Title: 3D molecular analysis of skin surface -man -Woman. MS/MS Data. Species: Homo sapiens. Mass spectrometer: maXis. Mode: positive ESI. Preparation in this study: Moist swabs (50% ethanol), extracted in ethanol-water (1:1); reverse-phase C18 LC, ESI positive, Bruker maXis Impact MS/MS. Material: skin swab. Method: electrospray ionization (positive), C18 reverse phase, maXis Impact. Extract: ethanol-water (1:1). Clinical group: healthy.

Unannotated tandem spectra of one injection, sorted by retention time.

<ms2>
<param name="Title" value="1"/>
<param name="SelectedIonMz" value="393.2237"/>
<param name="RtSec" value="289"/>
<mass>91.0531 109.0666 148.1260 149.0212 173.0965 205.1268 213.1658 217.1039 235.1570 237.0837 239.1599 245.2278 263.1571 267.0491 275.2059 280.1376 299.1584 333.1701 340.2186 346.0252 352.1088 353.0580 355.0767 360.2032 382.0292 391.2057 391.2570 393.2182</mass>
<int>30 42 35 29 39 31 43 32 35 30 29 42 30 51 29 46 47 32 37 35 39 32 41 35 41 40 33 100</int>
</ms2>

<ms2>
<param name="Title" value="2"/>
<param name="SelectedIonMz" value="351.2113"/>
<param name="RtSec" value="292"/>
<mass>177.0704 183.1146 183.1469 207.1269 217.1536 221.7680 223.1394 233.1497 264.9065 267.1205 268.9093 271.9368 290.1119 303.1060 305.8844 308.2665 316.1829 331.1784 333.1953 335.1892 335.2475 346.2138 347.0847 349.0638 349.1614 349.1956 349.6702 351.2135</mass>
<int>28 24 19 16 18 24 19 20 20 24 14 20 25 11 22 26 20 15 20 15 7 12 15 13 34 73 16 100</int>
</ms2>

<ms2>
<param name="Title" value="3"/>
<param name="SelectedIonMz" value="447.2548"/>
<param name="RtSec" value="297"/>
<mass>101.0587 157.0847 165.0945 205.1298 213.2037 227.1272 235.1296 245.1437 248.1445 281.1748 289.1435 301.0170 313.2350 323.2081 336.9044 345.1189 347.1852 367.1721 376.1739 390.2071 406.7180 407.1195 409.2252 427.2449 429.2472 430.2579 445.2009 445.2332</mass>
<int>53 51 77 79 53 52 60 55 62 73 60 71 55 59 68 59 60 59 51 56 70 55 74 67 90 73 100 52</int>
</ms2>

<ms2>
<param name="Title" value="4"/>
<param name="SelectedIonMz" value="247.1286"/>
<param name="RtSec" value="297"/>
<mass>135.0494 142.0751 156.1109 162.1261 163.9992 205.1306 205.1611 207.0040 211.8052 217.0688 229.9940 245.1035 245.1437 247.1307</mass>
<int>14 5 11 4 16 31 6 6 2 17 4 18 13 100</int>
</ms2>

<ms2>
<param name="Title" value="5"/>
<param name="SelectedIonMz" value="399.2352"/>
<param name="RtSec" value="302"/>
<mass>100.1066 117.0696 139.1487 141.0900 144.0893 158.9763 173.1045 185.0511 205.0814 205.1299 209.1200 211.1292 212.1356 227.1236 231.0851 239.1694 265.0819 283.1106 287.0862 300.1027 307.1777 322.1321 342.6683 353.1145 377.1668 378.9857 381.2208 399.2327</mass>
<int>23 26 34 36 25 31 33 38 25 21 22 100 16 34 24 17 23 18 28 30 11 11 17 20 28 27 18 45</int>
</ms2>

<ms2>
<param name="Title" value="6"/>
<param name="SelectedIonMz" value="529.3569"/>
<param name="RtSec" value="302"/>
<mass>99.0421 126.9677 171.0966 175.0714 181.0523 193.1161 199.0805 212.7536 221.9403 241.2361 248.7438 249.1143 273.1234 288.1360 343.2470 344.1547 351.2059 371.1762 441.2177 495.2810 498.1599 509.3860 510.7525 517.6714 526.3250 527.2551 527.3245 527.8146</mass>
<int>58 71 64 68 100 56 55 65 55 61 77 58 62 53 55 53 74 53 55 59 88 59 56 56 61 100 55 74</int>
</ms2>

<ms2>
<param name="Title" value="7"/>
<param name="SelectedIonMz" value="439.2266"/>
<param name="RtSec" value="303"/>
<mass>197.1254 223.1311 227.1448 235.0933 239.1635 251.1323 255.0173 259.1211 261.2271 262.1190 279.1696 288.1092 295.1961 313.1157 320.1956 326.0703 329.0312 347.1597 356.1471 395.6640 397.1659 399.1318 415.0536 436.2641 437.1805 437.2120 437.2662 439.2324</mass>
<int>13 20 22 29 20 18 27 23 13 24 22 17 23 15 20 24 19 29 26 22 24 12 17 18 27 17 48 100</int>
</ms2>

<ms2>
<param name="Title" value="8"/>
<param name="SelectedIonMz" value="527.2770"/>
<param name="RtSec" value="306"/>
<mass>111.0791 146.0694 147.1153 149.0577 209.1515 216.8987 217.1216 234.8977 238.8831 240.0720 254.1404 291.2014 318.8965 321.1717 369.1541 373.2188 378.1838 381.2594 410.2054 443.2474 448.3744 479.1711 485.1848 500.7929 505.7805 511.3416 525.3134 527.2803</mass>
<int>15 12 14 14 11 15 11 12 12 15 12 12 14 17 11 12 12 15 12 17 13 13 13 15 12 17 11 100</int>
</ms2>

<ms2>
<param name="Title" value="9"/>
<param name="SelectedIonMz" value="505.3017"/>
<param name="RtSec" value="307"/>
<mass>133.0997 141.0875 178.0492 186.1030 187.1062 215.1173 227.1344 233.0801 288.1797 305.1959 323.1830 330.1762 335.1458 343.1656 360.0900 391.1984 392.1122 402.2068 415.2270 416.2462 419.2482 436.1941 449.2472 469.2976 482.2039 489.2882 503.2946 503.3368</mass>
<int>51 40 59 59 42 46 56 41 46 44 100 47 51 44 42 43 42 51 44 52 42 46 52 63 54 49 57 64</int>
</ms2>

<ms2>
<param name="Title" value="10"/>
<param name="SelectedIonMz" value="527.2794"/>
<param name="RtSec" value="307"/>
<mass>95.0852 143.0995 149.0918 179.0626 191.1354 243.0728 246.1358 283.1575 291.0556 325.2582 335.3793 365.2375 375.3484 388.2518 405.2945 408.2932 409.2267 411.1899 417.6524 443.3148 453.3361 461.2141 470.1564 489.3524 509.3052 524.2767 524.6277 527.2855</mass>
<int>17 12 18 15 13 14 15 12 11 15 12 18 14 12 12 14 13 17 15 14 14 17 14 16 18 12 21 100</int>
</ms2>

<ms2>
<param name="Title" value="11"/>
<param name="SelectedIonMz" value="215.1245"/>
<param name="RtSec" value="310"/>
<mass>96.9947 105.0516 110.9748 134.9292 147.0863 176.9487</mass>
<int>69 51 94 76 100 43</int>
</ms2>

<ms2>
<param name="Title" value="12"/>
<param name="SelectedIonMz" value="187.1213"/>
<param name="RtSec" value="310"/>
<mass>131.0799 170.9872 173.1018 187.1188</mass>
<int>25 34 36 100</int>
</ms2>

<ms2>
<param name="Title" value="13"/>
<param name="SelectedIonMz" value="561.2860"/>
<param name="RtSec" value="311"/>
<mass>107.0844 157.1022 174.1377 189.0880 189.1263 219.1086 251.1351 262.1830 294.1570 317.1501 329.2185 347.1888 351.1646 371.1377 373.1919 393.0350 393.2797 397.1375 398.9562 417.2455 422.0608 425.2521 458.5590 501.3098 558.3242 559.2813 559.3230 561.2867</mass>
<int>30 40 40 34 33 40 47 32 34 34 43 35 43 34 30 33 35 44 40 36 41 35 39 34 34 100 59 50</int>
</ms2>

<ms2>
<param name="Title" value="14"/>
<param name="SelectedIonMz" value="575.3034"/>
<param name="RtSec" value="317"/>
<mass>107.0864 110.1084 122.9253 133.0882 170.1890 199.0979 213.1121 214.1248 220.9715 227.1287 245.1467 320.1628 357.7180 366.1403 369.1916 383.2099 387.2031 388.1977 401.2233 402.2227 415.2361 521.2736 522.2637 539.2830 557.2930 558.2963 573.3165 573.4099</mass>
<int>29 29 34 29 32 31 56 41 31 61 36 36 28 28 47 62 100 32 50 84 58 78 30 78 55 41 43 29</int>
</ms2>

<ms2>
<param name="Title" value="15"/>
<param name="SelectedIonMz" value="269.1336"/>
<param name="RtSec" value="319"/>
<mass>94.9454 128.9782 129.0506 141.0922 143.9602 169.0821 208.1395 231.1363 254.2560 267.1428 269.1330</mass>
<int>29 25 39 41 26 22 25 27 33 34 100</int>
</ms2>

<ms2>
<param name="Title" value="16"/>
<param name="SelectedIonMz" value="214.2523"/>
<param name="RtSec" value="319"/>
<mass>76.9518 98.9846 105.0551 107.0432 137.0878 160.1100 197.0747 209.1255 214.2551</mass>
<int>11 49 33 27 8 21 28 32 100</int>
</ms2>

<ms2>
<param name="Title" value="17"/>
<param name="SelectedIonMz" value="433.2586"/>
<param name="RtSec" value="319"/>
<mass>142.1462 189.8879 211.1018 214.0093 219.1233 234.0777 270.1544 277.1707 292.1973 306.1631 309.1830 337.1819 339.8442 343.2835 363.1025 373.2840 373.9611 375.2092 376.2084 383.8597 398.1971 408.6870 413.1290 413.2585 431.2347 431.2738 431.3729 433.2602</mass>
<int>32 44 41 19 58 31 41 44 32 27 34 46 13 29 31 21 25 31 44 6 45 11 46 52 78 53 33 100</int>
</ms2>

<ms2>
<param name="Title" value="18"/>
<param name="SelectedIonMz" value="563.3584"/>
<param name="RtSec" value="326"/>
<mass>137.0670 177.0840 205.1014 228.1386 231.1366 254.1724 279.1595 295.1994 298.7459 305.2379 307.1011 307.1848 316.2755 319.1847 323.1225 334.2067 350.1847 358.1630 415.1791 423.2642 433.2524 506.5735 511.1171 521.1281 521.2507 543.3694 549.2990 561.3367</mass>
<int>38 38 40 35 32 35 30 42 32 33 30 35 33 32 35 32 32 30 38 32 33 33 32 34 38 79 32 100</int>
</ms2>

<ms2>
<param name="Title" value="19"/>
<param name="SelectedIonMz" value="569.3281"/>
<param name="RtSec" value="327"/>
<mass>138.0730 146.1078 149.0917 255.1693 263.1538 279.1391 283.1605 290.1866 294.0340 304.1917 333.0465 340.2368 348.1498 351.2204 384.2692 398.1057 415.2312 416.1686 434.9394 447.1906 455.4697 464.2577 513.7610 536.3164 567.2593 567.3052 567.3648 569.3228</mass>
<int>28 27 19 21 20 24 20 18 23 19 18 19 18 23 17 17 22 26 17 19 28 26 21 17 23 21 23 100</int>
</ms2>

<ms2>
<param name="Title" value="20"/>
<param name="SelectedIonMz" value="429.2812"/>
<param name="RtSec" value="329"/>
<mass>118.1336 165.0638 178.0704 194.0880 196.0116 213.1571 225.1480 237.1082 251.0845 254.2472 298.2778 299.1102 311.2583 313.1468 328.1647 382.2820 388.2475 399.3179 410.2375 410.2658 411.2016 411.2460 426.2375 426.2827 427.2252 427.2686 427.3354 429.2816</mass>
<int>15 18 14 17 22 24 22 28 17 54 22 18 20 18 17 22 16 16 19 17 22 15 32 16 40 29 15 100</int>
</ms2>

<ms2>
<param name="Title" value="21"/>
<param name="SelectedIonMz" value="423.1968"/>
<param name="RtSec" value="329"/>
<mass>107.0844 135.0517 139.1180 151.1768 166.0728 172.2177 183.0959 186.9755 188.1203 190.7694 231.0728 253.0500 263.1377 282.0932 305.2062 309.1585 331.1315 332.1029 341.2031 343.2577 372.2925 380.0749 384.1640 406.2643 407.2978 421.1779 421.2556 423.1979</mass>
<int>15 13 18 15 16 20 19 13 17 13 24 16 23 19 20 13 16 13 15 12 16 18 18 18 12 17 17 100</int>
</ms2>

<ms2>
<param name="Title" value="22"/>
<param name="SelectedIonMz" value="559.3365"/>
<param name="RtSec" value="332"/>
<mass>107.0474 139.0828 191.0719 191.0939 217.7849 227.1144 227.1380 229.2641 242.0838 245.0658 245.1343 265.1465 287.1501 295.2059 307.1810 308.1760 334.3156 335.1968 362.2384 397.2327 422.1139 433.0902 463.1564 479.1188 505.3508 543.3271 557.2838 557.5598</mass>
<int>77 79 59 59 82 62 100 66 82 88 66 66 73 73 59 68 68 62 86 84 75 66 64 82 64 64 70 89</int>
</ms2>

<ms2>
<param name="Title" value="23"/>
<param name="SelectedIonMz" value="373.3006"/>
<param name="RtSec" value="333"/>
<mass>92.1236 105.0653 118.0882 122.8812 147.0452 157.1121 189.0387 195.1460 224.1308 227.1303 233.1165 251.1256 253.2052 253.7820 254.2466 255.2510 261.1012 268.2637 283.1740 327.1056 333.1992 353.2639 355.2155 357.2065 357.2742 371.1606 371.2143 373.3021</mass>
<int>20 30 30 24 27 30 27 31 22 32 17 27 21 18 50 36 27 25 24 25 23 20 18 19 26 19 16 100</int>
</ms2>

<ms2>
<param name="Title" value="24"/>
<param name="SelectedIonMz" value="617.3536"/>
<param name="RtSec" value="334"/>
<mass>123.0424 139.1158 152.0764 183.0907 184.0831 189.1086 227.1302 254.0454 254.1437 262.1412 265.1046 267.1631 271.2058 324.9244 337.1823 365.1373 397.2219 429.2631 431.1501 465.0433 475.2365 475.3494 487.4060 519.7974 581.3381 597.3462 614.3610 615.3513</mass>
<int>58 43 45 49 53 100 50 42 52 41 64 41 42 55 52 68 42 54 59 43 46 60 47 42 42 45 58 42</int>
</ms2>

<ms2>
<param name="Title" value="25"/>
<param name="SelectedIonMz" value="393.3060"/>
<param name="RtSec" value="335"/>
<mass>121.0262 125.0975 135.0541 149.0189 154.9790 157.1172 245.2310 249.7650 251.1635 268.2630 276.1711 280.1479 286.9108 287.1570 290.2395 293.2532 299.1105 301.2036 305.2412 318.1506 333.1994 335.2917 348.6591 366.7071 376.1855 391.1965 391.2499 393.3064</mass>
<int>14 17 13 15 12 13 15 17 15 15 13 11 16 13 13 20 15 13 11 13 19 13 12 16 15 14 31 100</int>
</ms2>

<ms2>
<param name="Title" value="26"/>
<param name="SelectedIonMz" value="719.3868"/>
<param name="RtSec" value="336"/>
<mass>177.0522 178.0546 201.1301 248.0700 249.1049 253.1072 256.1561 318.3033 328.1537 335.1545 371.3296 391.2163 393.3036 415.1789 426.9243 437.1891 489.3016 504.3046 508.2231 522.2142 523.2182 592.2455 593.2411 644.3325 658.3826 664.2533 710.8937 717.3446</mass>
<int>95 39 40 48 35 48 49 41 40 44 45 45 70 40 47 100 40 39 40 41 47 47 38 38 45 41 41 54</int>
</ms2>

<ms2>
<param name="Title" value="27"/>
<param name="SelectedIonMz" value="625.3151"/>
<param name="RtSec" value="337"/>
<mass>91.0398 107.0885 125.1107 127.9721 135.0794 171.9488 172.0976 195.1820 206.1143 231.0728 265.1367 267.2767 303.1685 337.2002 355.8421 399.3298 413.2018 415.2191 425.1082 440.2186 481.2251 551.2960 567.1360 570.2402 578.0854 620.5624 623.4017 625.3179</mass>
<int>2 2 3 3 3 2 3 2 2 2 3 4 3 3 2 3 3 3 2 3 3 3 2 3 3 4 3 100</int>
</ms2>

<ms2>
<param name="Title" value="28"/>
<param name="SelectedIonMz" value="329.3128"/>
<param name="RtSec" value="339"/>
<mass>125.0908 135.0795 137.0855 152.0420 175.0160 181.0481 201.1893 206.0458 211.1106 217.1421 220.7439 229.1918 268.0747 268.2642 268.3094 269.2645 270.2756 275.2061 286.2672 287.2851 289.6819 292.1668 295.2607 313.2808 327.1921 329.3177</mass>
<int>14 20 5 19 12 17 12 18 13 10 16 11 15 100 12 46 15 14 21 14 19 21 16 18 17 79</int>
</ms2>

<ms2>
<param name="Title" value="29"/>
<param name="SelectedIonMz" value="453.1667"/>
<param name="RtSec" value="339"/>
<mass>137.1415 173.0677 185.0916 197.0692 201.0454 201.0934 203.1817 218.2022 282.1401 289.1299 309.7223 312.1264 328.1468 331.0810 331.1932 339.2355 355.2794 387.2012 388.7105 391.2575 402.3266 413.2646 416.7456 432.2333 433.2767 435.2718 437.1757 453.1654</mass>
<int>46 35 36 42 30 30 40 50 40 32 30 28 33 32 32 50 37 38 45 37 29 29 29 30 44 45 39 100</int>
</ms2>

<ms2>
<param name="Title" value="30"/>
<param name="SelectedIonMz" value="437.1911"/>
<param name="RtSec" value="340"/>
<mass>119.0832 137.0601 163.0755 186.1358 193.1163 207.2077 229.1560 232.7645 233.0774 237.1485 243.0885 245.1627 247.1550 277.1480 291.0253 312.1655 336.1527 336.1965 339.2690 351.0570 357.3688 378.2386 393.2053 393.8528 424.0468 435.2184 435.2760 437.1951</mass>
<int>5 6 5 4 4 4 5 5 6 5 5 6 4 4 4 4 5 5 6 4 4 5 6 5 4 7 9 100</int>
</ms2>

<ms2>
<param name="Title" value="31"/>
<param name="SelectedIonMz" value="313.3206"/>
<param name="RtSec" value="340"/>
<mass>142.9426 149.0587 152.8802 155.1155 181.9561 190.9952 203.1451 250.1334 253.1866 260.1377 264.8975 268.2511 275.1272 277.2176 279.2301 287.1640 295.2284 297.3063 313.3192</mass>
<int>35 72 16 55 29 42 34 41 55 47 44 47 22 37 34 46 27 39 100</int>
</ms2>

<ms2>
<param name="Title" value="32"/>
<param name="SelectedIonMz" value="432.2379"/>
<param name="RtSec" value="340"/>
<mass>113.8745 135.0843 227.0535 255.9048 269.1483 272.1968 289.0829 297.1691 298.2818 301.1451 304.1714 311.1816 321.1400 338.3458 341.1559 341.2295 363.1107 363.1676 365.2035 370.1994 373.1963 389.2449 411.4566 415.2092 417.3112 429.2721 430.2665 430.3656</mass>
<int>66 57 74 86 74 55 62 51 63 69 75 62 100 48 55 49 65 62 51 58 75 60 97 52 45 48 60 55</int>
</ms2>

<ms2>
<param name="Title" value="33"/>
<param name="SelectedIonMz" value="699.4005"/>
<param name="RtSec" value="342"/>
<mass>188.0413 195.1377 227.1385 267.1143 277.1213 363.1559 363.2318 399.2268 417.2905 429.3088 437.1884 453.3573 476.2958 514.2896 520.1559 529.3063 541.3298 565.2849 568.2558 599.1923 626.8310 645.7479 646.4764 655.2966 659.3073 666.8723 680.3389 681.3744</mass>
<int>89 82 86 80 75 68 77 64 71 70 66 68 64 86 86 79 77 62 84 95 100 89 64 66 71 84 68 64</int>
</ms2>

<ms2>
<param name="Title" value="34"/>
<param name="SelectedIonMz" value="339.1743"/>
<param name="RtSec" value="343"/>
<mass>106.0713 137.0201 171.0156 173.1330 181.0546 209.1138 227.0479 245.0000 270.9661 278.8364 281.1477 305.1770 317.1852 327.1916 333.9768 335.3349 336.4182 337.1042 337.1104 337.1487 337.2309 339.1697</mass>
<int>5 28 40 25 38 31 34 41 30 43 38 42 37 29 16 15 23 58 100 21 35 27</int>
</ms2>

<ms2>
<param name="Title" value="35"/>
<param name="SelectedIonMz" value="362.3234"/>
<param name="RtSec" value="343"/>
<mass>83.9535 103.9583 109.0707 115.0240 117.0780 136.1409 161.1011 180.2200 183.0472 184.2016 205.1608 248.9097 260.0407 261.1138 276.1872 302.0015 303.1891 318.1394 327.1520 333.1226 342.3066 344.2759 350.6906 355.1363 355.6804 360.2520 360.3142 360.3557</mass>
<int>100 84 80 33 67 87 52 49 31 52 62 69 59 56 52 67 82 66 59 80 46 59 69 59 84 64 98 54</int>
</ms2>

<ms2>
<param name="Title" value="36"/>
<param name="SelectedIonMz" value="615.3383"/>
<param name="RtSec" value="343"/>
<mass>93.0677 109.1019 131.9333 163.1183 171.0989 223.1245 227.1381 257.9267 265.2953 278.1754 290.2101 295.1474 324.9597 364.1573 372.2039 437.2708 482.3038 503.2718 509.2817 549.2437 555.3571 579.3244 580.3218 597.3085 598.2610 598.3146 613.3296 613.6843</mass>
<int>37 32 49 34 50 42 52 43 50 36 36 33 49 47 32 37 52 39 48 35 52 43 36 100 39 73 36 65</int>
</ms2>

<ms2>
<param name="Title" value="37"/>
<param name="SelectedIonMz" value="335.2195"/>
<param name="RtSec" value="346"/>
<mass>123.8584 135.0587 191.1078 224.9391 225.1093 250.8671 271.9044 285.2814 313.7249 321.3252 333.1632 333.1999 335.2151</mass>
<int>39 26 36 31 24 31 33 24 31 24 27 34 100</int>
</ms2>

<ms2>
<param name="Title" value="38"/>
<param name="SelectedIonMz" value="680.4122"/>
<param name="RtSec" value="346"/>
<mass>155.0335 180.1535 184.0695 237.9182 245.1376 252.1834 308.0119 311.6730 337.1078 339.9619 354.2186 365.1316 397.4431 405.9478 417.2213 434.6700 437.1976 449.8930 453.2513 473.2340 491.2364 567.2598 616.9142 641.3702 645.3736 657.4636 659.4657 678.4185</mass>
<int>48 38 32 32 38 35 35 32 38 40 32 60 32 38 40 35 100 32 32 35 34 35 32 38 37 35 40 51</int>
</ms2>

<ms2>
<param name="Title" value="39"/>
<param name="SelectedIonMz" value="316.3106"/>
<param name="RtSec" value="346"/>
<mass>96.0951 109.0771 113.8383 149.0612 150.0631 169.1263 179.1824 208.8725 217.1627 221.1196 224.0743 232.0239 245.2310 261.1174 263.2329 265.0819 268.9064 279.2325 281.0447 281.2716 283.2914 297.1962 297.2443 299.2619 313.1717 314.3280 314.6740</mass>
<int>44 26 41 100 38 48 78 17 40 48 57 47 42 42 94 41 69 32 44 48 64 56 58 46 36 36 77</int>
</ms2>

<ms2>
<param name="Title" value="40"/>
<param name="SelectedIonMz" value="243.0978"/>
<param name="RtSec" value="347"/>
<mass>81.9380 107.1236 109.0105 109.0985 132.9918 135.0540 135.9692 152.1696 157.1246 163.1439 169.7972 180.1267 181.0575 183.1767 188.1558 189.1619 190.1129 196.0590 215.1260 217.0805 223.1218 223.2110 225.1838 226.2186 227.0544 227.2010 228.2075 243.0992</mass>
<int>11 11 14 17 8 12 12 11 11 13 14 9 15 14 16 16 15 9 14 13 13 17 13 14 11 63 9 100</int>
</ms2>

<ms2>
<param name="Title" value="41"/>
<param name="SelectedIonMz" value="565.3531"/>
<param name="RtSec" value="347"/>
<mass>101.0587 139.0382 207.1013 213.1048 221.1106 231.1212 261.1076 263.1894 279.1226 353.1666 366.8327 369.1846 374.2153 381.2555 386.2461 410.2618 428.1134 436.2314 447.7213 507.3214 523.7888 525.7493 529.0495 538.2496 540.8664 547.4034 562.2457 563.3434</mass>
<int>42 39 50 33 29 29 30 36 34 33 34 31 29 29 43 36 39 42 33 32 36 32 33 34 37 29 41 100</int>
</ms2>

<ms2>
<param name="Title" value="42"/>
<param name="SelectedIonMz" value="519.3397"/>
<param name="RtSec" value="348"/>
<mass>182.2136 183.1417 194.1185 196.0673 231.1787 275.1624 307.1426 317.2245 323.1436 333.6826 371.2526 378.2020 399.0675 411.2138 412.2881 417.1926 425.9870 443.2599 479.6591 486.2858 487.3177 498.4839 509.5698 510.5182 516.3495 516.8019 517.2344 517.3171</mass>
<int>55 46 36 36 39 38 38 52 39 46 44 39 50 41 41 43 41 39 54 35 36 47 40 40 45 37 40 100</int>
</ms2>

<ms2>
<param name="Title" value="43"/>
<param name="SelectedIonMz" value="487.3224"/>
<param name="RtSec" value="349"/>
<mass>135.0794 145.9418 191.1103 210.2264 233.1073 251.2926 298.1780 345.2443 353.1288 371.1451 373.1378 395.2000 403.2690 411.3185 425.4036 437.3376 445.2691 449.2469 468.3535 469.3361 484.2511 485.2897 485.3511 487.3156</mass>
<int>36 26 20 31 21 34 22 25 24 25 20 40 10 45 13 20 28 16 22 6 22 33 20 100</int>
</ms2>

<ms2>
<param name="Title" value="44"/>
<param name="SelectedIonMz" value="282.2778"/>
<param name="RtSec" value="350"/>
<mass>135.0770 167.0641 197.2281 219.2026 225.1805 252.2835 253.2745 265.2531 267.0552 267.2211 280.1573 282.2788</mass>
<int>42 35 13 38 23 29 23 43 28 29 32 100</int>
</ms2>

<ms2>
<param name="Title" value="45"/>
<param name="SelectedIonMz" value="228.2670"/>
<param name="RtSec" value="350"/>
<mass>105.0346 153.9990 164.1137 173.1277 175.1395 179.9101 198.9734 209.1138 228.2677</mass>
<int>19 21 16 16 17 18 19 14 100</int>
</ms2>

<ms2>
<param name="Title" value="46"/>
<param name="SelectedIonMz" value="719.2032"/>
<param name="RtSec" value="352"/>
<mass>125.0618 139.0359 178.1740 193.1215 194.9847 197.1166 202.1333 227.2043 229.0742 229.1616 289.1366 306.0935 309.1892 337.1058 338.1075 360.0521 389.2050 405.0096 405.2299 447.2791 474.2733 547.2589 564.3572 664.3502 687.4012 699.3873 705.2897 717.3724</mass>
<int>13 11 10 11 12 10 12 12 11 11 10 11 12 100 28 12 13 11 11 10 10 10 11 16 10 12 15 14</int>
</ms2>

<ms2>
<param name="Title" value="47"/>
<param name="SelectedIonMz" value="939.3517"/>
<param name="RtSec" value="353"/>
<mass>131.0868 142.9397 147.0743 197.0022 205.0158 311.1265 312.1238 337.1048 338.1026 338.1483 339.1163 361.2316 373.0690 373.2227 381.1391 414.2952 481.2517 527.2704 623.2305 625.2407 625.3368 626.2351 627.2166 627.2510 628.2309 628.3856 810.9095 937.4538</mass>
<int>8 14 7 8 8 27 11 100 27 9 7 7 8 7 8 8 8 8 9 59 7 27 7 11 8 8 7 7</int>
</ms2>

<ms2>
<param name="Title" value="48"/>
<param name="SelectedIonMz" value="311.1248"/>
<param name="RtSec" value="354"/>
<mass>105.0313 109.0708 141.0970 142.0941 142.9377 149.0529 154.0957 175.1109 187.9840 189.1264 199.8225 201.1245 228.1234 245.1313 250.0544 251.2297 262.8119 265.1953 273.1660 275.1169 293.2293 294.1946 295.2162 295.9519 309.1307 309.2042 311.1266</mass>
<int>14 20 22 19 21 20 17 22 22 16 20 18 16 26 18 16 19 18 16 19 19 13 23 10 13 38 100</int>
</ms2>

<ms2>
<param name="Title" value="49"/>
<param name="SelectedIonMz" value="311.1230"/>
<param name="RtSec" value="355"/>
<mass>120.0800 129.0756 136.0784 142.9377 144.0750 149.0651 159.1169 164.1242 165.1278 194.1215 203.1080 223.7735 236.9552 245.1843 265.1791 268.1172 277.2173 291.1541 291.1932 293.2161 294.2083 295.2197 309.1306 309.1973 309.2463 311.1263</mass>
<int>16 17 18 18 16 17 21 21 20 15 17 15 11 18 6 13 17 14 24 44 12 12 18 15 18 100</int>
</ms2>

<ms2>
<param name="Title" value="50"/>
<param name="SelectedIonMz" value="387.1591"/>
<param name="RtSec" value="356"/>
<mass>123.0888 135.0564 136.9178 144.0989 172.9369 201.1499 227.1268 237.1401 249.1049 250.1458 261.1368 305.1094 323.1235 325.1397 334.1447 341.1306 341.2181 342.1526 343.1252 359.0938 361.1409 364.1389 371.2453 378.1608 380.7507 382.1656 385.2652 385.2964</mass>
<int>29 32 27 21 23 23 41 20 32 26 13 44 27 29 27 46 22 19 18 24 19 25 100 29 34 15 20 21</int>
</ms2>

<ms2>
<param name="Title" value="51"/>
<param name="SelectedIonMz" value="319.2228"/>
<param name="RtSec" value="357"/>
<mass>150.0665 172.9368 194.1962 202.1248 205.1325 212.1644 213.1600 235.8686 256.1113 282.2470 297.3298 301.0963 302.6836 305.9229 310.1567 317.2032 317.3221 317.7174 319.2237</mass>
<int>20 3 15 16 16 23 18 9 16 22 20 16 21 28 19 16 56 6 100</int>
</ms2>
